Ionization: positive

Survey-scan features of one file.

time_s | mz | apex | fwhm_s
8 | 223.066 | 2.1e1 | 9
9 | 142.959 | 1.8e1 | 7
9 | 294.872 | 8.1e0 | 8
10 | 100.959 | 1.8e1 | 11
10 | 155.002 | 1.1e1 | 8
11 | 444.752 | 1.2e1 | 10
11 | 285.849 | 6.0e0 | 8
12 | 293.884 | 7.1e0 | 4
13 | 258.874 | 1.2e1 | 9
13 | 300.854 | 1.1e1 | 8
13 | 220.432 | 4.1e0 | 6
14 | 146.954 | 1.4e1 | 11
14 | 116.951 | 1.3e1 | 15
14 | 313.897 | 8.1e0 | 8
14 | 336.815 | 8.1e0 | 7
14 | 152.976 | 3.0e0 | 9
15 | 298.856 | 1.6e1 | 6
15 | 298.081 | 1.3e1 | 7
15 | 149.025 | 6.8e0 | 13
15 | 295.897 | 4.1e0 | 6
16 | 100.969 | 2.0e1 | 10
16 | 384.837 | 2.0e1 | 9
16 | 102.959 | 1.6e1 | 6
17 | 195.911 | 1.2e1 | 5
17 | 378.832 | 9.7e0 | 12
17 | 171.146 | 4.1e0 | 7
18 | 296.861 | 1.2e1 | 7
18 | 282.045 | 9.7e0 | 16
18 | 128.029 | 9.4e0 | 13
18 | 221.076 | 9.1e0 | 8
19 | 278.883 | 9.8e0 | 6
20 | 298.859 | 1.3e1 | 5
20 | 236.938 | 1.3e1 | 12
20 | 298.084 | 1.2e1 | 10
20 | 100.012 | 1.0e1 | 7
20 | 126.968 | 1.0e1 | 9
20 | 261.861 | 6.1e0 | 8
21 | 223.063 | 1.4e1 | 9
21 | 102.963 | 1.4e1 | 10
21 | 142.955 | 1.1e1 | 7
21 | 159.962 | 1.0e1 | 7
21 | 155.007 | 9.9e0 | 5
21 | 401.752 | 9.1e0 | 9
21 | 248.860 | 7.1e0 | 8
21 | 432.727 | 4.1e0 | 10
22 | 295.880 | 8.1e0 | 11
22 | 483.705 | 7.1e0 | 6
23 | 185.983 | 2.3e1 | 10
23 | 124.958 | 1.0e1 | 11
23 | 343.807 | 8.1e0 | 8
23 | 157.962 | 5.1e0 | 6
24 | 100.957 | 1.6e1 | 10
24 | 179.067 | 8.1e0 | 6
26 | 110.974 | 1.4e1 | 14
26 | 360.812 | 7.6e0 | 12
27 | 301.858 | 1.0e1 | 9
27 | 158.000 | 8.1e0 | 6
27 | 435.739 | 5.1e0 | 8
28 | 109.969 | 1.1e1 | 5
28 | 110.979 | 8.1e0 | 9
28 | 195.908 | 6.8e0 | 8
29 | 377.851 | 1.3e1 | 12
29 | 187.984 | 1.2e1 | 10
29 | 379.831 | 9.1e0 | 11
30 | 188.974 | 1.1e1 | 8
31 | 146.958 | 2.2e1 | 5
31 | 116.949 | 1.0e1 | 10
31 | 149.021 | 5.1e0 | 12
33 | 382.839 | 2.0e1 | 9
33 | 144.959 | 1.7e1 | 13
34 | 299.077 | 1.2e1 | 8
34 | 357.828 | 5.1e0 | 6
35 | 138.972 | 2.1e1 | 8
35 | 378.838 | 9.2e0 | 13
35 | 118.964 | 3.9e0 | 9
36 | 116.953 | 1.2e1 | 9
36 | 236.933 | 1.2e1 | 6
38 | 190.979 | 5.1e0 | 8
38 | 413.769 | 5.1e0 | 9
38 | 174.954 | 4.1e0 | 9
39 | 550.650 | 6.1e0 | 9
39 | 153.953 | 6.1e0 | 7
40 | 291.883 | 1.3e1 | 8
40 | 133.975 | 1.1e1 | 9
40 | 158.002 | 7.1e0 | 5
41 | 117.933 | 1.8e1 | 4
41 | 102.965 | 1.4e1 | 4
54 | 112.998 | 1.5e1 | 5
58 | 134.043 | 2.3e1 | 7
58 | 264.016 | 1.9e1 | 8
59 | 163.063 | 2.4e1 | 6
59 | 128.029 | 1.3e1 | 9
60 | 203.002 | 1.4e1 | 12
60 | 501.005 | 1.3e1 | 5
61 | 562.890 | 2.4e1 | 9
61 | 116.999 | 1.0e1 | 5
62 | 429.017 | 1.5e1 | 6
62 | 447.940 | 1.3e1 | 13
62 | 131.030 | 1.2e1 | 10
63 | 125.987 | 2.2e1 | 9
63 | 104.998 | 1.8e1 | 11
63 | 302.936 | 9.1e0 | 5
64 | 271.966 | 2.3e1 | 6
64 | 319.965 | 2.1e1 | 8
65 | 250.007 | 2.3e1 | 9
65 | 513.895 | 1.9e1 | 8
65 | 126.973 | 1.9e1 | 8
65 | 237.959 | 1.3e1 | 12
65 | 143.035 | 8.7e0 | 13
66 | 708.761 | 1.7e1 | 7
66 | 294.951 | 1.5e1 | 13
66 | 569.878 | 1.4e1 | 8
67 | 175.020 | 1.8e1 | 12
67 | 536.882 | 1.6e1 | 9
67 | 149.942 | 9.1e0 | 10
68 | 390.928 | 2.1e1 | 6
68 | 303.934 | 2.1e1 | 14
69 | 434.887 | 2.2e1 | 8
69 | 264.960 | 2.2e1 | 7
69 | 235.967 | 2.1e1 | 16
69 | 135.027 | 1.3e1 | 4
69 | 447.847 | 1.2e1 | 7
69 | 129.016 | 1.1e1 | 10
70 | 223.065 | 1.8e1 | 18
70 | 627.991 | 1.8e1 | 7
70 | 711.754 | 1.8e1 | 10
70 | 453.847 | 1.7e1 | 9
70 | 414.992 | 1.2e1 | 6
70 | 302.928 | 1.2e1 | 7
71 | 456.841 | 1.7e1 | 10
71 | 169.031 | 1.0e1 | 7
72 | 171.969 | 2.4e1 | 11
72 | 133.981 | 9.1e0 | 7
73 | 377.868 | 2.1e1 | 6
74 | 126.970 | 2.0e1 | 15
76 | 100.961 | 1.8e1 | 11
77 | 161.965 | 1.5e1 | 5
78 | 382.838 | 1.5e1 | 7
80 | 128.028 | 1.3e1 | 7
81 | 277.031 | 1.9e1 | 13
81 | 110.006 | 1.2e1 | 9
81 | 189.034 | 1.1e1 | 7
82 | 192.964 | 2.4e1 | 4
82 | 140.953 | 2.2e1 | 8
82 | 130.967 | 2.1e1 | 11
82 | 110.976 | 1.6e1 | 15
82 | 160.948 | 1.3e1 | 7
82 | 100.973 | 9.1e0 | 9
82 | 124.956 | 9.1e0 | 6
82 | 191.981 | 7.1e0 | 6
83 | 313.895 | 7.1e0 | 6
83 | 109.966 | 6.1e0 | 9
84 | 188.980 | 1.8e1 | 13
85 | 171.969 | 1.0e1 | 6
85 | 244.888 | 8.1e0 | 5
85 | 391.291 | 7.1e0 | 6
86 | 128.954 | 1.8e1 | 4
87 | 380.839 | 1.2e1 | 4
88 | 161.968 | 2.2e1 | 7
88 | 221.081 | 1.1e1 | 10
88 | 189.036 | 1.0e1 | 8
88 | 341.006 | 1.0e1 | 7
88 | 302.873 | 8.6e0 | 7
88 | 113.938 | 8.1e0 | 10
89 | 185.981 | 2.5e1 | 9
89 | 282.046 | 1.4e1 | 10
90 | 125.964 | 2.1e1 | 11
90 | 223.988 | 8.1e0 | 6
91 | 140.954 | 2.4e1 | 8
91 | 378.851 | 1.0e1 | 12
91 | 247.966 | 8.1e0 | 6
91 | 100.013 | 8.1e0 | 11
92 | 101.505 | 8.1e0 | 14
92 | 109.970 | 6.1e0 | 9
93 | 491.973 | 2.3e1 | 6
93 | 251.966 | 2.2e1 | 7
93 | 145.051 | 2.0e1 | 4
93 | 224.071 | 1.3e1 | 12
93 | 521.898 | 1.0e1 | 8
94 | 223.063 | 1.8e1 | 7
95 | 377.855 | 1.2e1 | 7
96 | 382.835 | 1.1e1 | 8
96 | 101.006 | 8.1e0 | 8
97 | 103.963 | 1.7e1 | 30
97 | 380.841 | 1.0e1 | 7
97 | 116.951 | 1.0e1 | 8
97 | 160.953 | 1.0e1 | 6
97 | 117.930 | 6.9e0 | 9
97 | 148.062 | 5.8e0 | 7
98 | 267.893 | 1.2e1 | 11
98 | 381.840 | 8.1e0 | 9
99 | 282.061 | 1.0e1 | 6
99 | 372.859 | 8.1e0 | 7
100 | 233.969 | 2.4e1 | 8
100 | 153.961 | 9.1e0 | 11
100 | 118.960 | 6.1e0 | 7
101 | 128.032 | 1.2e1 | 4
102 | 171.967 | 1.9e1 | 8
102 | 293.988 | 1.0e1 | 6
102 | 133.975 | 1.0e1 | 20
102 | 155.008 | 8.1e0 | 6
103 | 454.840 | 1.4e1 | 8
104 | 281.047 | 2.0e1 | 7
104 | 102.964 | 1.0e1 | 13
105 | 126.969 | 1.4e1 | 12
105 | 163.966 | 7.3e0 | 8
105 | 102.089 | 4.1e0 | 5
106 | 223.062 | 1.6e1 | 15
106 | 183.958 | 1.3e1 | 13
107 | 113.938 | 1.3e1 | 7
107 | 299.076 | 1.1e1 | 6
107 | 153.126 | 8.7e0 | 8
108 | 300.852 | 1.2e1 | 5
108 | 282.053 | 9.1e0 | 7
109 | 103.962 | 1.5e1 | 21
109 | 382.847 | 1.4e1 | 9
109 | 128.029 | 1.2e1 | 6
109 | 195.993 | 8.1e0 | 10
110 | 161.965 | 1.6e1 | 9
111 | 424.093 | 1.9e1 | 10
111 | 144.961 | 1.9e1 | 12
111 | 149.016 | 3.7e0 | 7
112 | 128.952 | 2.1e1 | 26
112 | 384.836 | 1.8e1 | 9
112 | 313.904 | 1.2e1 | 6
112 | 124.958 | 1.1e1 | 18
112 | 112.954 | 1.0e1 | 6
113 | 241.151 | 1.2e1 | 13
113 | 108.964 | 1.1e1 | 9
114 | 301.858 | 1.4e1 | 10
114 | 109.967 | 1.1e1 | 11
114 | 102.015 | 5.4e0 | 9
115 | 110.978 | 8.4e0 | 11
115 | 179.070 | 8.3e0 | 10
115 | 169.975 | 8.1e0 | 14
115 | 338.815 | 6.1e0 | 7
115 | 297.865 | 5.1e0 | 10
115 | 256.862 | 5.1e0 | 8
116 | 381.837 | 1.3e1 | 12
117 | 221.085 | 1.4e1 | 14
118 | 155.002 | 1.5e1 | 17
118 | 101.091 | 9.1e0 | 6
119 | 211.428 | 5.1e0 | 7
120 | 108.960 | 1.4e1 | 7
121 | 126.969 | 1.5e1 | 22
121 | 114.070 | 4.1e0 | 12
122 | 155.967 | 1.2e1 | 9
122 | 146.953 | 1.1e1 | 8
122 | 376.833 | 8.1e0 | 5
123 | 112.956 | 1.3e1 | 8
123 | 161.971 | 1.0e1 | 11
123 | 171.971 | 8.1e0 | 6
123 | 102.505 | 7.1e0 | 13
123 | 626.627 | 6.1e0 | 8
123 | 388.932 | 4.1e0 | 8
124 | 128.030 | 8.9e0 | 11
124 | 153.952 | 6.1e0 | 10
127 | 386.843 | 1.9e1 | 12
127 | 211.423 | 6.1e0 | 6
127 | 179.068 | 6.1e0 | 5
127 | 102.011 | 5.1e0 | 9
128 | 181.926 | 7.1e0 | 6
129 | 380.834 | 1.9e1 | 13
129 | 383.839 | 1.6e1 | 8
129 | 133.933 | 5.1e0 | 10
130 | 384.835 | 1.8e1 | 5
130 | 159.967 | 1.5e1 | 19
130 | 313.903 | 1.1e1 | 6
132 | 157.999 | 8.1e0 | 9
133 | 128.949 | 2.3e1 | 6
133 | 386.833 | 1.2e1 | 5
133 | 188.428 | 4.1e0 | 8
134 | 144.964 | 1.5e1 | 11
135 | 306.889 | 1.1e1 | 11
135 | 231.971 | 9.1e0 | 14
135 | 245.887 | 4.5e0 | 8
135 | 101.040 | 3.3e0 | 5
136 | 117.932 | 1.2e1 | 14
136 | 185.919 | 8.1e0 | 9
136 | 181.927 | 7.1e0 | 5
137 | 265.859 | 7.6e0 | 16
138 | 130.965 | 2.1e1 | 7
138 | 301.853 | 1.3e1 | 11
138 | 102.508 | 8.6e0 | 13
138 | 295.881 | 5.1e0 | 9
139 | 185.984 | 2.1e1 | 12
139 | 337.819 | 6.1e0 | 10
139 | 130.045 | 5.1e0 | 8
140 | 126.966 | 1.2e1 | 10
140 | 223.991 | 1.0e1 | 10
140 | 185.925 | 9.0e0 | 13
141 | 236.942 | 1.2e1 | 9
142 | 119.959 | 1.4e1 | 9
142 | 146.954 | 1.4e1 | 15
142 | 155.970 | 1.1e1 | 7
142 | 112.954 | 9.7e0 | 5
142 | 101.092 | 7.1e0 | 7
144 | 382.841 | 2.0e1 | 14
144 | 109.968 | 1.0e1 | 8
144 | 128.029 | 9.1e0 | 14
145 | 281.054 | 1.6e1 | 13
145 | 383.842 | 1.5e1 | 8
145 | 118.962 | 1.1e1 | 10
145 | 187.929 | 9.5e0 | 10
146 | 250.862 | 9.1e0 | 10
147 | 124.959 | 1.2e1 | 5
147 | 719.527 | 3.0e0 | 7
149 | 300.849 | 1.1e1 | 14
149 | 301.844 | 9.7e0 | 9
149 | 416.841 | 6.1e0 | 6
150 | 384.837 | 1.2e1 | 8
151 | 103.963 | 1.7e1 | 37
151 | 119.957 | 1.7e1 | 7
151 | 161.970 | 1.1e1 | 44
151 | 155.964 | 1.0e1 | 8
152 | 380.840 | 1.8e1 | 20
153 | 159.961 | 1.5e1 | 8
153 | 379.836 | 1.3e1 | 11
154 | 313.901 | 1.4e1 | 4
154 | 405.738 | 8.1e0 | 9
154 | 195.992 | 5.1e0 | 9
155 | 112.955 | 1.7e1 | 8
155 | 518.715 | 4.1e0 | 8
156 | 114.965 | 2.4e1 | 29
156 | 281.050 | 1.8e1 | 14
156 | 124.956 | 1.3e1 | 6
157 | 128.030 | 1.0e1 | 11
157 | 407.771 | 1.0e1 | 9
157 | 298.084 | 8.1e0 | 11
158 | 109.965 | 1.4e1 | 14
159 | 385.113 | 2.5e1 | 6
160 | 112.959 | 1.4e1 | 14
160 | 152.973 | 5.1e0 | 9
161 | 108.515 | 1.1e1 | 37
161 | 118.961 | 8.1e0 | 7
162 | 267.894 | 1.7e1 | 10
163 | 100.958 | 1.9e1 | 14
163 | 146.956 | 1.2e1 | 14
163 | 211.925 | 6.1e0 | 5
163 | 163.968 | 6.1e0 | 8
164 | 300.858 | 1.6e1 | 9
164 | 119.957 | 1.5e1 | 8
164 | 155.004 | 1.1e1 | 19
164 | 223.985 | 1.0e1 | 7
164 | 495.739 | 5.6e0 | 8
165 | 181.924 | 8.1e0 | 10
166 | 178.990 | 1.9e1 | 22
166 | 185.980 | 1.7e1 | 11
166 | 110.977 | 1.6e1 | 18
166 | 223.062 | 1.5e1 | 10
166 | 243.882 | 9.7e0 | 9
166 | 299.088 | 7.1e0 | 7
167 | 153.130 | 1.0e1 | 9
167 | 345.825 | 5.1e0 | 8
168 | 376.839 | 4.8e0 | 9
169 | 297.079 | 2.4e1 | 5
169 | 149.929 | 1.5e1 | 6
169 | 102.964 | 1.2e1 | 8
169 | 159.964 | 1.1e1 | 9
169 | 339.813 | 9.3e0 | 4
169 | 260.882 | 8.1e0 | 6
170 | 378.839 | 1.3e1 | 7
170 | 102.510 | 9.1e0 | 7
171 | 188.979 | 1.0e1 | 7
172 | 124.959 | 1.4e1 | 28
173 | 147.953 | 2.1e1 | 18
173 | 158.002 | 1.8e1 | 20
173 | 333.819 | 5.9e0 | 14
173 | 566.731 | 5.1e0 | 8
174 | 109.964 | 1.2e1 | 15
174 | 313.900 | 1.2e1 | 7
176 | 100.957 | 2.5e1 | 16
176 | 141.988 | 2.4e1 | 18
176 | 153.124 | 7.1e0 | 8
178 | 135.969 | 2.2e1 | 12
178 | 208.942 | 9.1e0 | 11
178 | 403.736 | 8.4e0 | 8
178 | 111.967 | 5.1e0 | 10
179 | 185.988 | 1.8e1 | 16
179 | 379.841 | 9.1e0 | 9
179 | 410.783 | 6.1e0 | 6
180 | 126.969 | 1.5e1 | 13
180 | 159.970 | 1.5e1 | 10
180 | 118.965 | 1.4e1 | 8
183 | 147.952 | 1.6e1 | 7
183 | 299.086 | 1.4e1 | 9
183 | 181.927 | 8.1e0 | 7
183 | 435.766 | 7.6e0 | 4
184 | 211.429 | 1.1e1 | 6
184 | 223.061 | 1.1e1 | 5
184 | 171.148 | 5.1e0 | 8
185 | 135.972 | 2.2e1 | 8
185 | 267.898 | 1.5e1 | 14
185 | 195.914 | 9.1e0 | 16
186 | 149.019 | 5.1e0 | 8
187 | 383.843 | 1.7e1 | 12
187 | 155.007 | 1.1e1 | 6
187 | 259.858 | 9.0e0 | 8
187 | 102.968 | 4.1e0 | 12
188 | 300.856 | 1.6e1 | 15
